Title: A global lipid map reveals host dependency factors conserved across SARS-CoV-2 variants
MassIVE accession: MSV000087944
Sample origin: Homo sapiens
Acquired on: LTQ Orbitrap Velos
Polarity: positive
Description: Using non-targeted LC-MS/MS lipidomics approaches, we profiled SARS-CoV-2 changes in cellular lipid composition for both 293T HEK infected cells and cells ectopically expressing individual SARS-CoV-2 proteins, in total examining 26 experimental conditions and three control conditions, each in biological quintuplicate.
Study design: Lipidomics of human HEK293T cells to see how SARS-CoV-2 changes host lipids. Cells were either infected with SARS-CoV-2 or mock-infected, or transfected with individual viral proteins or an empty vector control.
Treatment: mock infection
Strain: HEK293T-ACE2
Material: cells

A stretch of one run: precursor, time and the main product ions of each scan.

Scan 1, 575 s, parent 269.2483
major, above 33% of base peak: 251.208. moderate, 8-33%: 109.150 199.153 209.006 210.156 227.136 233.273 252.206. minor, below 8%: 59.077 71.065 81.058 85.096 95.122 97.084 121.097 149.197 154.193 169.134 211.034 213.196 215.093 228.076.

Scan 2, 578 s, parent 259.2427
major, above 33% of base peak: 259.245. moderate, 8-33%: 125.133 135.117 149.133 163.149 177.165 203.180. minor, below 8%: 95.086 107.085 109.101 121.101 123.117 126.878 137.133 173.979 175.148 188.936 189.164 210.989.

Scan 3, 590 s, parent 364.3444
major, above 33% of base peak: 272.241 290.284 346.317. moderate, 8-33%: 254.276 271.279 345.325. minor, below 8%: 253.245 289.277 347.235.

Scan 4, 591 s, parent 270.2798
major, above 33% of base peak: 270.223 270.280. minor, below 8%: 269.211 270.048 270.129 270.307 270.316 270.332.

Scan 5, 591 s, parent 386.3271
major, above 33% of base peak: 386.325. moderate, 8-33%: 287.144. minor, below 8%: 96.009 117.935 159.811 165.832 193.069 199.064 200.142 204.137 205.196 217.076 295.048 330.287 374.462.

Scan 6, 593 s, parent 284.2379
major, above 33% of base peak: 284.238. minor, below 8%: 249.251 267.259.

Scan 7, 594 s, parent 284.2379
major, above 33% of base peak: 267.232. moderate, 8-33%: 266.176. minor, below 8%: 110.976 144.092 158.177.

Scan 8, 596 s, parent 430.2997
major, above 33% of base peak: 395.134. moderate, 8-33%: 283.249 370.340 393.990 413.199. minor, below 8%: 295.147 296.075 344.144 369.672 388.851 412.385.

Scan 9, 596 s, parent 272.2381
major, above 33% of base peak: 272.238. minor, below 8%: 117.998 200.173.

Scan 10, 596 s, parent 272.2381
major, above 33% of base peak: 212.000 254.306. moderate, 8-33%: 184.185 214.004 226.970 255.160. minor, below 8%: 95.084 121.086 158.945 163.197 168.074 174.158 188.098 226.281 230.217 236.216 237.240.

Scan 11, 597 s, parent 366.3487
major, above 33% of base peak: 284.148 348.270 349.252. moderate, 8-33%: 197.965 212.242 240.293 254.238 266.315 272.040 282.258 288.176 292.361 306.205 320.224 324.279 330.253 331.355. minor, below 8%: 193.240 209.175 287.235 321.368 333.206.

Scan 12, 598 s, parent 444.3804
major, above 33% of base peak: 324.353 325.332 384.181 403.236 426.471. moderate, 8-33%: 199.105 277.207 310.247 350.021 361.294 385.286 386.322 402.313 427.414. minor, below 8%: 212.850 247.088 278.315 286.245 362.421 370.311 388.223 408.709.

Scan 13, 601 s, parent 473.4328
major, above 33% of base peak: 306.257 417.361 455.326. moderate, 8-33%: 159.177 222.984 244.183 263.234 283.819 295.205 301.092 322.103 361.272 367.435 371.201 377.288 401.257 402.264 415.341 429.370 430.287 441.239 456.226.

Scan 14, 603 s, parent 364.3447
major, above 33% of base peak: 272.276 290.269 346.335. moderate, 8-33%: 254.255 271.278 345.340. minor, below 8%: 253.244 270.264.

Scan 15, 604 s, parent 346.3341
major, above 33% of base peak: 254.288 272.268. moderate, 8-33%: 253.279 271.313 290.274. minor, below 8%: 95.115 97.097 121.069 135.043 136.149 149.093 270.300 328.336.

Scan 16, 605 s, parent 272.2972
major, above 33% of base peak: 254.257. moderate, 8-33%: 135.133 253.318. minor, below 8%: 121.062 149.120 158.195 172.185.

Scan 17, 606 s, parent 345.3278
major, above 33% of base peak: 271.270. moderate, 8-33%: 252.269 253.256 270.272 289.240. minor, below 8%: 95.079 121.023 135.054 136.079 327.305.

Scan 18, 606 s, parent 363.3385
major, above 33% of base peak: 271.277 289.286 345.327. moderate, 8-33%: 253.260 270.320 344.356. minor, below 8%: 99.107 247.117 252.261.

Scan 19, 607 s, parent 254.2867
major, above 33% of base peak: 121.080 135.138 149.166. moderate, 8-33%: 95.082 107.031 122.069 123.144 136.150 137.140 150.151 158.115 163.086 164.171 171.181 172.117 195.109 212.230 236.197 237.178. minor, below 8%: 157.128 165.089 226.277.

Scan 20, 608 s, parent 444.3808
major, above 33% of base peak: 370.251 386.301. moderate, 8-33%: 311.242 325.382 385.312 403.261 426.201 427.332. minor, below 8%: 278.253 285.319 300.148 323.391 336.286 362.201 382.343 384.200 402.310 408.414 412.295.

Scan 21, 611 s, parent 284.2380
major, above 33% of base peak: 284.239. minor, below 8%: 249.251 267.260.

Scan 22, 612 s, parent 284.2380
major, above 33% of base peak: 266.260 267.285. moderate, 8-33%: 97.135 172.023 185.164 186.206 194.162 214.252 228.153 248.281 249.285. minor, below 8%: 71.065 86.024 137.097 197.200 209.166 221.092 225.089 242.072.

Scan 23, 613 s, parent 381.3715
major, above 33% of base peak: 292.158 363.210 364.322. moderate, 8-33%: 346.343. minor, below 8%: 131.105 261.147 265.221 279.255 307.229 321.219 322.945 325.282.

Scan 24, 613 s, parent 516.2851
major, above 33% of base peak: 328.255 346.266 402.292. minor, below 8%: 516.289.

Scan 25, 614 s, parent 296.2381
major, above 33% of base peak: 296.238. minor, below 8%: 190.944 279.233 281.108 293.751.

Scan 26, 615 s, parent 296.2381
major, above 33% of base peak: 278.196 279.232. moderate, 8-33%: 233.263 254.242 261.258. minor, below 8%: 125.040 141.023 184.232 198.166 215.215 222.082 234.795 240.216 260.289.

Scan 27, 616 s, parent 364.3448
major, above 33% of base peak: 272.298 290.274 346.331. moderate, 8-33%: 254.267 271.272 345.338. minor, below 8%: 253.258.

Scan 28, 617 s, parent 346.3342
major, above 33% of base peak: 272.281. moderate, 8-33%: 254.275 271.326 290.280. minor, below 8%: 121.006 135.054 284.264.

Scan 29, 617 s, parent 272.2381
major, above 33% of base peak: 211.957 254.246. moderate, 8-33%: 121.041 253.246 255.231. minor, below 8%: 111.086 135.155 153.136 179.169 188.166 214.073 230.051 240.094.

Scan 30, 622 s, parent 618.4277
major, above 33% of base peak: 504.284 533.363 560.405. moderate, 8-33%: 515.474 559.228 601.373. minor, below 8%: 352.431 459.439 483.294 512.424 516.377 539.618 556.705 558.367 572.364 573.879 575.457 577.286 581.990 583.475 592.736 600.579.

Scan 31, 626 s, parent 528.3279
major, above 33% of base peak: 131.022 225.115 301.159. moderate, 8-33%: 147.058 197.090 405.255 433.236. minor, below 8%: 209.016 303.109 329.179.

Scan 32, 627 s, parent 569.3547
major, above 33% of base peak: 511.348 513.613 551.427 552.416. moderate, 8-33%: 227.267 277.174 280.196 323.255 378.377 400.348 402.672 433.683 463.521 467.975 484.246 495.454 508.382 509.445 532.454 537.404 539.384 542.172.

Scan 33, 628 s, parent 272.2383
major, above 33% of base peak: 212.034 254.239 255.247. moderate, 8-33%: 209.146. minor, below 8%: 112.053 158.152 212.944 226.925 253.111.

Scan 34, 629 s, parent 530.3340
major, above 33% of base peak: 131.010 132.015 225.111 226.100 227.079 302.126 303.150. moderate, 8-33%: 147.017 148.024 197.057 198.068 301.154 407.224 435.253. minor, below 8%: 133.034 199.144 209.104 304.191 305.128 330.269 406.306 434.287.

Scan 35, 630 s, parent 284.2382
major, above 33% of base peak: 284.239 284.295. moderate, 8-33%: 284.267. minor, below 8%: 283.227 283.263 284.057 284.146 284.180 284.191 284.330.

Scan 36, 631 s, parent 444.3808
major, above 33% of base peak: 324.271 384.231 403.190. moderate, 8-33%: 325.351 385.289 386.313 402.195. minor, below 8%: 176.971 362.288 383.356 403.819 425.484 427.356.

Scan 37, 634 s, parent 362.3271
major, above 33% of base peak: 294.341.

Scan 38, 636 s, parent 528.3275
major, above 33% of base peak: 131.034 225.087 301.137. moderate, 8-33%: 147.057 197.086 405.225 433.282. minor, below 8%: 209.086 235.216 303.058 329.261.

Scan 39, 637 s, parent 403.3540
major, above 33% of base peak: 343.287 359.304. moderate, 8-33%: 383.149 385.399. minor, below 8%: 99.063 165.048 329.273 344.295 345.294 359.911 367.406.

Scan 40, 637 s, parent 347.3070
major, above 33% of base peak: 285.270. moderate, 8-33%: 166.900 273.301 283.256 284.270 345.296 347.302.

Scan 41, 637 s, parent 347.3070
major, above 33% of base peak: 285.259. moderate, 8-33%: 283.275 284.246.

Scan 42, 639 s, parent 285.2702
major, above 33% of base peak: 284.267 285.271. moderate, 8-33%: 284.238. minor, below 8%: 284.295 284.315 284.326 285.243 285.298 285.318 285.330.

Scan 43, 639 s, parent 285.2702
major, above 33% of base peak: 69.099 81.118 82.038 95.095 96.126 98.114 107.115 109.090 110.120 111.102 121.062 122.120 123.135 136.154 149.158 150.121 164.173 178.177 238.173. moderate, 8-33%: 112.140 130.034 163.188.

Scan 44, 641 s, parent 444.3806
major, above 33% of base peak: 324.318 325.360 384.253 403.167. moderate, 8-33%: 277.280 278.324 311.253 383.150 385.195 386.259 409.308 426.426 427.382 444.383. minor, below 8%: 279.300 338.296 350.838 376.116 401.432 402.328 408.399 412.200.

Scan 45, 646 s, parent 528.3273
major, above 33% of base peak: 130.982 197.034 225.038 301.109 405.188. moderate, 8-33%: 121.006 207.025 209.030 251.052 303.038 329.141. minor, below 8%: 147.038 235.129 287.051 433.261.

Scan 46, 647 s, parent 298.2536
major, above 33% of base peak: 298.253. moderate, 8-33%: 297.242. minor, below 8%: 297.302 298.083 298.162.

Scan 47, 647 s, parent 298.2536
major, above 33% of base peak: 280.310 281.274. moderate, 8-33%: 235.279 245.263 263.262. minor, below 8%: 197.149 199.085 252.260 256.201 262.313 270.332.

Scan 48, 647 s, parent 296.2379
major, above 33% of base peak: 296.238. minor, below 8%: 279.232.

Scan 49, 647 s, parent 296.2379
major, above 33% of base peak: 278.242 279.247. moderate, 8-33%: 261.256. minor, below 8%: 103.104 133.063 141.090 226.150 233.287 254.129 268.213.

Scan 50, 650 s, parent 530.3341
major, above 33% of base peak: 130.998 131.971 198.028 226.053 302.116 303.076 407.155. moderate, 8-33%: 121.031 132.972 197.030 199.053 208.037 209.111 210.053 225.155 227.105 252.122 301.093 406.189. minor, below 8%: 207.095 251.188 304.094.

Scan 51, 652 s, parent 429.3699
major, above 33% of base peak: 393.198 409.250 411.320. moderate, 8-33%: 131.085 164.918 311.319 313.241 341.089 342.092 359.272 369.361 388.190 394.311 397.300. minor, below 8%: 229.105 294.304 295.074 309.189 333.275 371.150 381.194 387.269.

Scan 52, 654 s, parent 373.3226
major, above 33% of base peak: 267.274 285.276 311.324. moderate, 8-33%: 265.259 266.263 283.251 284.304 309.307 310.333. minor, below 8%: 247.250 248.292 249.280.

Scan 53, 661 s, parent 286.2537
major, above 33% of base peak: 244.293 268.306 269.248. moderate, 8-33%: 67.016 113.121 169.180 188.239 213.182 228.225 241.198 250.236. minor, below 8%: 96.041 148.033 165.158 171.185 173.110 191.864 197.164 198.175 202.057 223.188 248.033.

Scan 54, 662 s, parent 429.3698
major, above 33% of base peak: 263.201 311.294 312.378. moderate, 8-33%: 299.195 341.168 369.088 387.173 388.206 393.241 398.277 411.212 412.295. minor, below 8%: 262.165 264.198 293.004 309.133 313.296 318.867 370.138 371.305 373.342 397.432.

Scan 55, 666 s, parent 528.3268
major, above 33% of base peak: 131.037 197.081 209.092 225.097 251.126 301.128 405.241. moderate, 8-33%: 121.009 207.079 223.089 329.184 355.226. minor, below 8%: 235.125 287.178 303.196 327.169 433.246.

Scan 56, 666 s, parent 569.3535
major, above 33% of base peak: 510.155 511.078 533.092 551.400 552.472. moderate, 8-33%: 288.916 329.294 404.157 425.459 433.145 433.993 441.097 463.272 477.053 481.227 487.165 492.284 493.491 504.509 515.704 523.393 537.386.

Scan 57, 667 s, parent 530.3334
major, above 33% of base peak: 131.047 132.049 198.074 225.124 226.108 252.153 302.133 303.148 406.242 407.259. moderate, 8-33%: 197.058 199.085 207.184 208.112 209.123 210.141 211.087 227.151 251.119 253.108 301.233 330.264.

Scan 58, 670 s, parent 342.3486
major, above 33% of base peak: 96.113 106.958 173.923 284.294 324.271 340.747.

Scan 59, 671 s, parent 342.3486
major, above 33% of base peak: 282.282 324.335 325.248. moderate, 8-33%: 133.008 150.092 180.166 185.063 206.007 222.147 231.180 260.117 269.306 272.159 280.172 283.222 284.338 295.911 301.020 310.331 314.351. minor, below 8%: 257.789 326.339.

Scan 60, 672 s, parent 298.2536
major, above 33% of base peak: 298.254. moderate, 8-33%: 297.242. minor, below 8%: 297.279 297.302 298.083 298.160 298.306 298.351.

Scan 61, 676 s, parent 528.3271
major, above 33% of base peak: 131.004 197.047 225.075 251.103 301.112 405.199. moderate, 8-33%: 120.960 207.032 209.022 223.050 329.129 355.178. minor, below 8%: 235.069 287.095 303.143 327.209 433.124.

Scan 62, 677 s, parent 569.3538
major, above 33% of base peak: 401.315 402.320. moderate, 8-33%: 295.287 296.313 455.327 552.504. minor, below 8%: 339.656 340.326 399.405 432.965 475.515 508.666 511.498 533.275 551.581.

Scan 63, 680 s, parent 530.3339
major, above 33% of base peak: 130.996 131.979 198.029 225.081 226.095 252.087 302.132 303.148 406.218 407.213. moderate, 8-33%: 121.074 133.085 197.021 199.114 208.117 209.071 224.059 227.054 251.115 253.108 301.118 330.274.
